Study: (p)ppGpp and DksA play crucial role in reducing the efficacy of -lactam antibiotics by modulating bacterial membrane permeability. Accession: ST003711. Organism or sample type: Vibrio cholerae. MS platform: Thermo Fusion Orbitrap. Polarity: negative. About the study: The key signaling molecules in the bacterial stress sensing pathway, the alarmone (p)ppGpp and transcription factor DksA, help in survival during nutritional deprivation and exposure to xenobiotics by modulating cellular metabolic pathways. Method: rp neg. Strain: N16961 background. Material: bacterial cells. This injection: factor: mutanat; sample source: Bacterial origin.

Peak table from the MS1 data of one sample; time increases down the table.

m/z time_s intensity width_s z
340.860 23 5.0e3 14 -
337.917 23 4.5e3 21 -
271.924 23 4.2e3 12 -
249.943 23 3.4e3 14 -
172.958 23 3.1e3 11 -
288.915 23 3.0e3 18 -
159.887 24 2.9e4 18 -
328.904 24 1.9e4 21 -
221.903 24 1.3e4 21 -
161.885 24 8.9e3 14 -
165.929 24 8.4e3 18 -
162.893 24 8.3e3 21 -
443.831 24 8.0e3 21 -
130.992 24 5.6e3 14 -
152.925 24 5.4e3 18 -
147.963 24 5.2e3 23 -
159.894 24 4.1e3 12 -
453.821 24 3.3e3 11 -
257.914 26 2.9e4 12 -
209.919 26 2.5e4 19 -
348.859 26 2.4e4 14 -
260.916 26 2.4e4 21 -
309.856 26 2.3e4 12 -
205.936 26 1.8e4 11 -
221.947 26 1.5e4 14 -
307.891 26 1.3e4 11 -
262.912 26 1.3e4 16 -
211.914 26 1.2e4 18 -
257.857 26 1.2e4 11 -
416.847 26 1.1e4 16 -
256.893 26 9.6e3 11 -
311.852 26 9.5e3 12 -
213.883 26 8.3e3 12 -
104.929 26 8.0e3 14 -
90.995 26 7.5e3 16 -
292.909 26 7.1e3 12 -
295.905 26 7.1e3 9 -
324.881 26 6.4e3 7 -
160.893 26 6.2e3 14 -
208.932 26 5.9e3 12 -
342.855 26 5.7e3 9 -
274.859 26 5.7e3 21 -
90.773 26 5.3e3 25 -
302.899 26 4.6e3 9 -
190.888 26 4.5e3 16 -
138.890 26 4.4e3 23 -
325.901 26 4.1e3 9 -
114.934 28 3.6e4 12 -
303.914 28 3.2e4 16 -
224.921 28 2.3e4 12 -
118.927 28 2.0e4 12 -
219.845 28 1.9e4 9 -
163.941 28 1.9e4 12 -
265.851 28 1.9e4 9 -
261.851 28 1.8e4 9 -
99.926 28 1.6e4 12 -
216.880 28 1.5e4 9 -
335.891 28 1.4e4 11 -
255.822 28 1.3e4 9 -
267.848 28 1.3e4 9 -
257.819 28 1.3e4 7 -
221.843 28 1.2e4 9 -
353.896 28 1.1e4 11 -
201.906 28 8.6e3 11 -
101.941 28 7.6e3 16 -
130.944 28 6.5e3 14 -
90.933 28 5.9e3 18 -
241.883 28 5.7e3 11 -
121.944 28 5.3e3 23 -
209.834 28 5.3e3 9 -
289.886 28 5.2e3 7 -
257.955 28 5.1e3 23 -
163.897 28 5.0e3 7 -
246.864 28 4.7e3 14 -
158.893 28 3.6e3 12 -
173.926 30 3.3e4 9 -
227.894 30 3.1e4 7 -
129.936 30 2.5e4 9 -
210.950 30 2.0e4 9 -
207.837 30 1.5e4 9 -
242.888 30 1.5e4 9 -
323.900 30 1.3e4 11 -
143.935 30 1.1e4 12 -
187.874 30 1.1e4 7 -
322.887 30 9.0e3 9 -
277.877 30 7.2e3 9 -
320.903 30 5.1e3 11 -
277.904 31 2.6e4 5 -
164.927 31 2.0e4 5 -
132.923 31 1.6e4 9 -
116.921 31 1.0e4 9 -
178.949 31 9.0e3 9 -
345.892 31 7.4e3 12 -
145.923 31 4.6e3 11 -
439.888 33 2.5e4 11 -
184.916 33 1.5e4 11 -
274.840 42 3.4e4 9 -
158.847 42 2.9e4 19 -
136.918 44 3.1e4 11 -
257.811 44 2.6e4 7 -
259.808 44 2.3e4 7 -
166.835 44 1.8e4 7 -
167.837 44 1.2e4 60 -
587.030 46 1.7e4 9 -
206.968 46 1.6e4 7 -
273.874 46 1.4e4 16 -
166.837 46 1.4e4 12 -
159.845 46 7.6e3 14 -
260.768 46 6.0e3 12 -
142.975 47 2.0e4 46 -
343.995 47 7.0e3 11 -
206.843 47 5.5e3 25 -
442.017 49 3.0e4 16 -
201.088 49 2.5e4 5 -
505.029 49 2.3e4 7 -
119.035 49 1.9e4 14 -
334.126 49 1.8e4 12 -
574.060 49 1.8e4 7 -
703.188 49 1.4e4 7 -
304.115 49 1.3e4 9 -
702.196 49 1.2e4 7 -
199.874 49 7.3e3 11 -
687.107 51 3.6e4 9 -
524.940 51 3.2e4 25 -
513.061 51 2.7e4 7 -
440.026 51 2.5e4 7 -
588.075 51 2.3e4 14 -
711.221 51 2.2e4 11 -
580.047 51 2.0e4 11 -
217.083 51 1.9e4 7 -
514.911 51 1.6e4 11 -
462.063 51 1.2e4 7 -
256.960 51 1.1e4 7 -
112.040 51 1.1e4 16 -
590.080 51 1.0e4 9 -
421.006 51 1.0e4 14 -
130.944 51 9.5e3 39 -
382.985 51 9.0e3 16 -
304.061 51 8.4e3 11 -
207.051 51 8.3e3 34 -
448.004 51 7.1e3 12 -
540.054 51 7.1e3 25 -
224.827 53 3.0e4 51 -
222.830 53 2.8e4 51 -
191.020 53 2.5e4 14 -
295.853 53 2.3e4 9 -
71.014 53 1.8e4 12 -
160.844 53 1.2e4 35 -
261.873 53 1.0e4 9 -
491.883 53 7.6e3 18 -
402.995 54 3.7e4 21 1
212.955 54 3.5e4 11 -
289.018 54 3.4e4 11 -
223.900 54 2.0e4 14 -
222.811 54 2.0e4 7 -
168.949 54 1.9e4 16 -
174.887 54 1.7e4 28 -
126.881 54 1.1e4 21 -
289.890 54 1.0e4 18 -
159.860 54 9.8e3 35 -
211.874 54 9.4e3 18 -
238.932 54 8.0e3 30 -
73.970 54 6.8e3 12 -
228.903 54 6.5e3 9 -
170.944 54 6.2e3 19 -
277.770 54 5.6e3 16 -
241.794 54 4.9e3 23 -
187.874 56 3.2e4 25 -
177.845 56 3.0e4 27 -
179.842 56 2.9e4 27 -
170.871 56 2.6e4 23 -
136.910 56 1.9e4 30 -
172.868 56 1.8e4 25 -
136.894 56 1.6e4 21 -
283.903 56 1.6e4 21 -
501.912 56 1.5e4 34 -
196.944 56 1.5e4 25 -
206.840 56 1.3e4 25 -
177.913 56 1.3e4 14 -
222.910 56 1.2e4 9 -
182.897 56 1.2e4 23 -
413.650 56 1.2e4 7 -
91.014 56 1.1e4 14 -
226.824 56 1.0e4 23 -
224.911 56 1.0e4 9 -
172.871 56 9.9e3 16 -
128.881 56 9.5e3 18 -
148.950 56 8.4e3 34 -
129.867 56 7.8e3 19 -
128.878 56 7.6e3 19 -
138.890 56 7.1e3 23 -
198.941 56 6.7e3 12 -
274.955 56 6.4e3 7 -
314.736 56 5.9e3 23 -
279.767 56 5.6e3 12 -
246.926 56 5.2e3 14 -
140.954 56 5.1e3 9 -
138.907 56 5.1e3 23 -
220.147 56 5.0e3 14 -
226.908 56 4.4e3 7 -
180.900 58 3.4e4 21 -
201.002 58 2.6e4 12 -
217.992 58 2.5e4 11 -
122.894 58 1.9e4 34 -
222.984 58 1.8e4 9 -
232.939 58 1.5e4 9 -
124.894 58 1.4e4 19 -
182.900 58 1.3e4 23 -
137.899 58 1.3e4 55 -
231.863 58 1.0e4 11 -
223.902 58 8.6e3 37 -
90.994 58 8.4e3 12 -
154.996 58 7.8e3 7 -
153.912 58 7.7e3 14 -
211.918 58 7.5e3 27 -
204.058 58 7.4e3 7 -
126.890 58 5.9e3 28 -
361.872 58 5.7e3 71 -
138.891 58 5.3e3 14 -
239.974 58 5.2e3 9 -
193.035 58 4.9e3 32 -
126.891 58 4.9e3 12 -
164.927 60 2.6e4 74 -
187.942 60 2.3e4 78 -
199.899 60 2.2e4 25 -
391.016 60 2.1e4 11 -
217.083 60 2.1e4 7 -
171.030 60 1.8e4 7 -
224.955 60 1.7e4 12 -
301.018 60 1.6e4 7 -
269.879 60 1.3e4 12 -
325.033 60 1.3e4 9 -
204.970 60 1.2e4 11 -
540.934 60 9.7e3 27 -
457.050 60 9.6e3 14 -
271.876 60 8.6e3 12 -
345.011 60 8.2e3 9 -
179.903 60 6.9e3 25 -
264.973 60 6.7e3 11 -
360.971 60 5.9e3 19 -
285.942 60 5.5e3 11 -
222.903 60 4.9e3 11 -
118.933 60 4.7e3 69 -
203.844 62 3.6e4 28 -
165.844 62 2.5e4 25 -
289.937 62 2.2e4 12 -
121.944 62 2.1e4 80 -
243.099 62 1.8e4 7 -
211.831 62 1.8e4 27 -
219.863 62 1.5e4 27 -
208.837 62 1.3e4 23 -
482.187 62 1.3e4 7 -
203.086 62 1.2e4 19 -
175.025 62 1.0e4 11 -
213.873 62 1.0e4 16 -
166.924 62 9.0e3 25 -
181.839 62 8.0e3 25 -
279.908 62 7.7e3 12 -
827.269 62 7.1e3 7 -
124.891 62 6.4e3 23 -
159.854 62 5.1e3 16 -
123.878 62 5.0e3 9 -
143.884 62 5.0e3 19 -
232.944 62 3.5e3 12 -
116.035 63 3.2e4 110 -
164.957 63 2.8e4 53 -
245.114 63 2.0e4 11 -
68.996 63 1.8e4 12 -
189.871 63 1.7e4 27 -
620.054 63 1.7e4 35 -
213.002 63 1.6e4 14 -
78.986 63 1.4e4 7 -
316.023 63 9.9e3 19 -
244.939 63 8.9e3 12 -
181.947 63 6.0e3 27 -
196.895 63 5.7e3 27 -
228.967 63 5.1e3 7 -
260.816 63 5.1e3 34 -
90.773 63 3.8e3 11 -
260.994 65 3.0e4 9 -
229.992 65 1.5e4 14 -
189.932 65 1.3e4 71 -
337.056 65 1.2e4 11 -
234.984 65 1.2e4 11 -
307.000 65 9.7e3 7 -
251.974 65 9.7e3 11 -
244.113 65 9.1e3 11 -
250.965 65 8.8e3 7 -
328.982 65 8.6e3 7 -
264.003 65 8.2e3 7 -
297.827 65 4.7e3 12 -
250.888 65 4.5e3 18 -
190.888 65 3.3e3 14 -
404.999 67 2.2e4 11 -
146.082 67 1.9e4 7 -
255.096 67 9.3e3 7 -
242.078 67 8.6e3 9 -
426.981 67 7.3e3 14 -
169.098 67 6.8e3 7 -
288.084 67 6.7e3 11 -
165.023 67 5.9e3 7 -
181.917 67 5.2e3 18 -
410.035 67 4.9e3 18 -
195.907 67 4.4e3 14 -
438.584 67 3.9e3 27 -
187.072 69 3.2e4 12 -
445.957 69 1.2e4 21 -
709.114 69 1.0e4 11 -
306.050 69 9.8e3 9 -
314.065 69 8.8e3 18 -
412.146 69 8.3e3 9 -
415.028 69 8.2e3 21 -
445.017 69 6.7e3 18 -
211.915 69 4.3e3 16 -
299.828 69 4.0e3 14 -
439.097 70 3.1e4 19 -
384.033 70 2.8e4 25 -
444.973 70 2.6e4 14 1
264.073 70 2.4e4 16 -
243.062 70 2.0e4 11 -
431.034 70 1.6e4 14 -
409.052 70 1.5e4 14 -
148.919 70 1.5e4 73 -
241.892 70 1.4e4 69 -
406.012 70 1.3e4 12 -
371.092 70 1.3e4 9 -
444.033 70 1.2e4 11 -
420.009 70 1.1e4 11 -
693.119 70 1.0e4 11 -
363.048 70 1.0e4 11 -
694.103 70 9.8e3 14 -
512.960 70 9.1e3 11 -
430.038 70 7.7e3 23 -
461.975 70 7.7e3 12 -
90.994 70 7.5e3 27 -
342.825 70 7.1e3 53 -
136.863 70 6.8e3 19 -
309.880 70 6.5e3 19 -
508.944 70 6.2e3 14 -
232.915 70 5.4e3 23 -
169.907 70 4.7e3 18 -
311.852 70 4.3e3 19 -
191.859 70 3.5e3 18 -
257.044 72 3.6e4 9 -
221.067 72 2.6e4 11 -
161.045 72 2.4e4 11 -
218.030 72 1.9e4 7 -
221.947 72 1.8e4 51 -
410.028 72 1.8e4 18 -
258.819 72 1.4e4 66 -
269.076 72 1.2e4 11 -
482.031 72 1.2e4 14 -
261.813 72 1.2e4 32 -
149.045 72 1.0e4 9 -
133.015 72 8.8e3 7 -
145.942 72 7.0e3 74 -
472.002 72 6.5e3 9 -
491.963 72 4.7e3 18 -
480.950 72 3.5e3 7 -
375.844 72 3.1e3 14 -
256.822 74 1.7e4 50 -
130.051 74 1.3e4 16 -
521.104 74 6.4e3 7 -
434.944 74 5.6e3 11 -
175.969 74 3.8e3 11 -
146.983 76 3.5e4 7 -
253.827 76 1.4e4 46 -
204.993 76 1.1e4 7 -
242.028 76 1.1e4 9 -
114.019 76 1.0e4 14 -
307.075 76 9.7e3 11 -
251.863 76 7.2e3 9 -
284.063 76 5.7e3 7 -
271.037 76 5.3e3 11 -
223.918 77 1.7e4 7 -
396.046 77 1.2e4 12 -
386.017 77 8.5e3 9 -
406.002 77 8.5e3 11 -
231.999 77 7.8e3 9 -
654.124 77 7.0e3 7 -
450.999 77 7.0e3 12 -
361.996 77 6.6e3 11 -
359.996 77 6.1e3 9 -
185.057 77 5.3e3 25 -
365.884 77 4.3e3 12 -
292.966 79 2.2e4 9 -
216.031 79 2.1e4 9 -
348.037 79 1.5e4 21 -
282.841 79 1.2e4 48 -
432.018 79 8.0e3 21 -
272.958 79 5.4e3 9 -
159.894 79 5.0e3 117 -
179.983 81 2.8e4 11 -
113.024 81 2.7e4 28 -
358.988 81 1.4e4 12 -
437.010 81 1.1e4 19 -
391.054 81 1.0e4 12 -
325.089 81 9.9e3 9 -
218.067 81 7.9e3 9 -
93.046 81 6.3e3 7 -
